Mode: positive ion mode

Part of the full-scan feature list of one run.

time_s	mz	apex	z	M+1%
444	166.105	3.8e3	-	-
445	354.290	5.0e3	-	-
445	470.420	1.1e4	1	29
445	265.650	9.8e3	2	24
445	530.294	5.9e3	1	24
445	229.139	5.6e3	-	-
445	320.331	4.9e3	1	31
445	487.247	4.0e3	-	-
446	492.572	1.7e4	-	-
446	560.370	2.9e4	1	25
446	516.344	7.6e3	-	-
446	354.286	4.6e3	-	-
447	452.170	4.5e3	-	-
447	536.407	1.3e4	-	-
447	741.531	4.6e3	-	-
448	329.576	3.4e4	1	24
448	293.226	2.6e4	1	23
448	754.533	1.7e4	1	31
448	383.167	1.3e4	1	23
448	768.575	1.1e4	-	-
448	717.415	1.0e4	1	40
448	782.851	9.5e3	-	-
448	259.170	9.1e3	-	-
448	735.389	8.2e3	1	47
448	269.227	8.1e3	-	-
448	215.179	8.0e3	-	-
448	802.532	7.5e3	-	-
448	766.564	7.2e3	-	-
448	128.061	7.1e3	-	-
448	520.373	6.9e3	1	19
448	744.577	6.7e3	-	-
448	558.389	6.6e3	1	56
448	245.154	6.6e3	-	-
448	115.053	6.6e3	-	-
448	794.591	5.3e3	-	-
448	856.576	5.2e3	1	45
448	283.206	5.0e3	-	-
448	175.147	5.0e3	-	-
448	382.165	4.9e3	-	-
448	467.119	4.5e3	-	-
448	437.192	4.1e3	-	-
448	201.165	3.7e3	-	-
448	540.342	8.1e3	1	23
448	854.563	6.8e3	1	48
448	812.604	6.0e3	-	-
448	233.152	5.3e3	-	-
448	836.616	4.5e3	1	36
448	207.137	4.2e3	-	-
448	131.084	4.1e3	-	-
448	161.130	3.6e3	-	-
448	435.180	9.2e3	1	29
448	287.201	4.8e3	-	-
449	453.159	3.7e3	-	-
449	305.248	2.1e4	1	19
449	584.406	4.7e3	1	26
449	562.424	1.4e4	1	29
450	491.274	2.9e4	-	-
450	313.272	5.8e3	-	-
450	146.980	5.8e3	-	-
450	679.420	5.0e3	1	37
450	378.297	5.0e3	-	-
450	506.494	4.5e3	1	44
450	564.399	4.5e3	-	-
450	400.305	4.2e3	-	-
450	796.518	3.6e3	-	-
450	310.310	8.3e3	-	-
450	280.096	7.2e3	-	-
450	151.033	6.1e3	-	-
451	343.287	1.8e4	-	-
451	504.345	4.8e3	1	28
451	798.538	4.1e3	-	-
451	256.263	1.9e4	-	-
451	125.084	9.5e3	-	-
451	546.484	8.4e3	1	37
451	185.114	5.6e3	-	-
451	820.521	5.0e3	1	42
451	451.299	4.6e3	-	-
451	357.137	4.5e3	1	31
451	355.281	4.3e3	-	-
451	359.240	4.2e3	-	-
451	472.362	4.1e3	-	-
451	709.491	3.9e3	-	-
451	410.762	5.8e3	1	33
452	381.299	6.2e3	-	-
452	354.282	5.2e3	-	-
452	100.509	4.3e3	-	-
452	403.281	3.9e3	-	-
452	237.222	2.6e4	-	-
452	311.152	8.8e3	1	30
452	352.178	8.5e3	-	-
452	219.210	8.1e3	-	-
452	354.173	3.5e3	-	-
453	238.222	4.0e3	-	-
453	735.670	2.3e4	-	-
453	755.493	6.2e3	-	-
453	742.775	1.9e4	-	-
453	738.398	1.6e4	-	-
453	796.543	1.3e4	1	41
454	368.199	3.4e4	2	44
454	473.416	2.9e4	-	-
454	377.185	2.1e4	2	43
454	159.076	2.1e4	-	-
454	753.359	1.2e4	1	41
454	325.139	1.1e4	1	17
454	804.402	1.1e4	1	42
454	378.184	1.0e4	2	43
454	360.209	9.5e3	2	56
454	529.254	9.4e3	1	31
454	585.321	5.3e3	-	-
454	490.218	4.1e3	-	-
454	484.663	3.6e3	-	-
455	563.265	7.0e3	-	-
455	131.085	6.4e3	-	-
455	249.185	6.3e3	-	-
455	703.846	5.8e3	-	-
455	135.117	5.6e3	-	-
455	757.374	5.3e3	-	-
455	189.125	5.1e3	-	-
455	358.165	4.3e3	-	-
455	898.546	4.0e3	-	-
455	151.147	3.8e3	-	-
455	235.169	3.2e4	1	16
455	327.216	2.6e4	1	29
455	118.064	2.3e4	-	-
455	359.166	1.6e4	-	-
455	766.562	1.6e4	-	-
455	746.594	1.5e4	1	40
455	207.137	1.5e4	1	16
455	802.536	1.2e4	-	-
455	687.389	1.2e4	1	47
455	217.158	9.0e3	-	-
455	223.170	8.5e3	-	-
455	115.053	8.2e3	-	-
455	203.179	8.0e3	-	-
455	712.451	7.9e3	-	-
455	245.224	7.9e3	-	-
455	411.181	7.8e3	1	29
455	128.062	7.6e3	-	-
455	365.160	6.8e3	-	-
455	517.293	6.7e3	-	-
455	185.129	6.3e3	-	-
455	171.116	6.2e3	-	-
455	706.535	6.1e3	1	30
455	713.444	6.1e3	-	-
455	793.553	5.9e3	-	-
455	177.164	5.9e3	-	-
455	209.153	5.8e3	-	-
455	700.487	5.8e3	-	-
455	739.394	5.7e3	-	-
455	633.517	5.6e3	-	-
455	346.274	5.5e3	-	-
455	803.522	5.0e3	-	-
455	804.839	4.9e3	-	-
455	191.178	4.8e3	-	-
455	121.100	4.7e3	-	-
455	167.105	4.5e3	-	-
455	606.554	4.5e3	-	-
455	628.537	4.4e3	-	-
455	175.148	4.4e3	-	-
455	105.069	4.2e3	-	-
455	91.054	4.1e3	-	-
455	601.516	4.0e3	-	-
455	193.121	3.7e3	-	-
455	119.085	3.7e3	-	-
455	137.132	3.7e3	-	-
455	129.068	3.7e3	-	-
455	163.146	3.7e3	-	-
455	117.069	3.6e3	-	-
456	270.279	3.3e4	1	18
456	731.540	1.7e4	-	-
456	669.417	1.5e4	1	43
456	872.536	1.0e4	1	42
456	755.541	8.8e3	-	-
456	813.682	8.2e3	-	-
456	850.554	8.1e3	1	41
456	835.601	6.8e3	-	-
456	769.586	6.7e3	-	-
456	814.638	6.0e3	1	45
456	678.503	5.4e3	1	38
456	745.596	4.6e3	-	-
456	798.518	4.2e3	-	-
456	161.095	3.9e3	-	-
456	149.092	3.8e3	-	-
456	675.429	3.7e3	1	50
456	772.614	6.1e3	1	34
456	745.482	5.3e3	-	-
456	675.438	4.6e3	1	40
456	417.197	4.5e3	-	-
457	524.309	6.0e3	-	-
457	480.566	5.7e3	-	-
457	313.273	3.0e4	1	17
457	482.357	2.2e4	1	22
457	483.358	4.6e3	-	-
457	425.287	9.7e3	1	25
457	504.341	8.2e3	1	39
458	639.286	3.7e3	-	-
458	343.788	7.7e3	-	-
458	229.139	6.3e3	-	-
458	428.335	4.6e3	-	-
458	149.082	3.9e3	-	-
